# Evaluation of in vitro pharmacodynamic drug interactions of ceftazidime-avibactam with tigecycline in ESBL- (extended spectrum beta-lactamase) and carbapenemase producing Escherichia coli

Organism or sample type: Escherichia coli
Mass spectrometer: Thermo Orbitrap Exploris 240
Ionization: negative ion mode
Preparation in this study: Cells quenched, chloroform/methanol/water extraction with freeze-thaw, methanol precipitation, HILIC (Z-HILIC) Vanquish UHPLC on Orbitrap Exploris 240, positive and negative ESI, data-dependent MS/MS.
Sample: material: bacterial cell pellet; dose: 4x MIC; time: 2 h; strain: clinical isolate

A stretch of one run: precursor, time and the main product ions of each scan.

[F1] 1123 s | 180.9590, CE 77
50.057;33
67.966;36
79.958;100
83.025;41
99.058;34
180.959;96

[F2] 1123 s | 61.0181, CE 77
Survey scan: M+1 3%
60.993;1
61.018;100

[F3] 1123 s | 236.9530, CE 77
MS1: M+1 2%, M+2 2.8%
60.072;3
61.886;3
76.970;5
99.926;34
116.929;100
186.066;3

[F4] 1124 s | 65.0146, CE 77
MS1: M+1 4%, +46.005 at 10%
65.015;100

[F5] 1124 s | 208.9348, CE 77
55.874;90
83.610;76
95.583;88
98.341;100
118.178;79
155.165;76
168.307;77
169.234;76

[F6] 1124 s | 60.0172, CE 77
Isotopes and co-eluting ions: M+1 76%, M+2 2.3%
59.986;1
60.017;100

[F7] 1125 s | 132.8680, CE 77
50.902;8
93.520;8
132.868;100

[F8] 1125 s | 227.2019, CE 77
126.905;25
157.529;11
196.777;11
227.202;100

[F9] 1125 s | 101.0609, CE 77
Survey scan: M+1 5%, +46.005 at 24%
43.890;11
101.061;100

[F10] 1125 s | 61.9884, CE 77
45.994;7
61.988;100

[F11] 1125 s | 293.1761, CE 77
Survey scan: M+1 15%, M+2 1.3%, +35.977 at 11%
71.014;4
96.960;4
192.116;8
220.147;48
221.155;100
236.106;56
293.179;5

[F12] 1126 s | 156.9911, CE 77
59.014;100

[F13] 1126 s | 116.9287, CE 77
67.059;1
99.926;34
113.916;2
116.929;100

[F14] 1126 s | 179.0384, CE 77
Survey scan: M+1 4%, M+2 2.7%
42.410;100
75.113;97
77.988;97

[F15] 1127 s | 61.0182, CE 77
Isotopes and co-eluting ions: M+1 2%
60.993;1
61.018;100

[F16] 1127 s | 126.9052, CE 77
44.998;6
49.075;3
126.905;100

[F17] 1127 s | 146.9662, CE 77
45.994;4
61.988;100

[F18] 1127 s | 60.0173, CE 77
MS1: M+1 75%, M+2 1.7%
59.985;1
60.017;100

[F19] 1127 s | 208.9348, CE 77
54.009;86
54.138;92
64.362;100
66.617;99
73.622;84
77.228;80
158.783;90

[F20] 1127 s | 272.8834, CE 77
63.129;9
99.926;30
116.929;100
122.252;9
226.584;8

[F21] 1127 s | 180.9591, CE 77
66.932;31
79.958;70
83.025;34
84.086;25
93.095;25
180.959;100

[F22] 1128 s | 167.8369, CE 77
42.857;10
74.408;12
77.256;10
84.594;11
92.601;11
132.868;100
167.837;17

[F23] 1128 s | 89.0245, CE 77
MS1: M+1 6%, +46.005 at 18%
43.019;26
85.919;21
89.025;100

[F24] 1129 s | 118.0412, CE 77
91.122;36
100.926;100
118.042;61

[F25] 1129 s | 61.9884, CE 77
45.994;8
61.988;100

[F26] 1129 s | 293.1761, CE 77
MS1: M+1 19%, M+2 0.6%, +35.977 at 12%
71.014;5
96.960;4
192.116;7
220.147;50
221.155;100
236.106;62

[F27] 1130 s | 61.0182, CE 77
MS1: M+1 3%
60.993;1
61.018;100

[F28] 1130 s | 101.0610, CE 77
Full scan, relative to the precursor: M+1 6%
63.145;17
101.061;100

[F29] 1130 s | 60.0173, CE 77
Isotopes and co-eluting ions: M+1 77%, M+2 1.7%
59.985;1
60.017;100

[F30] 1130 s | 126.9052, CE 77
44.998;5
59.014;3
126.905;100
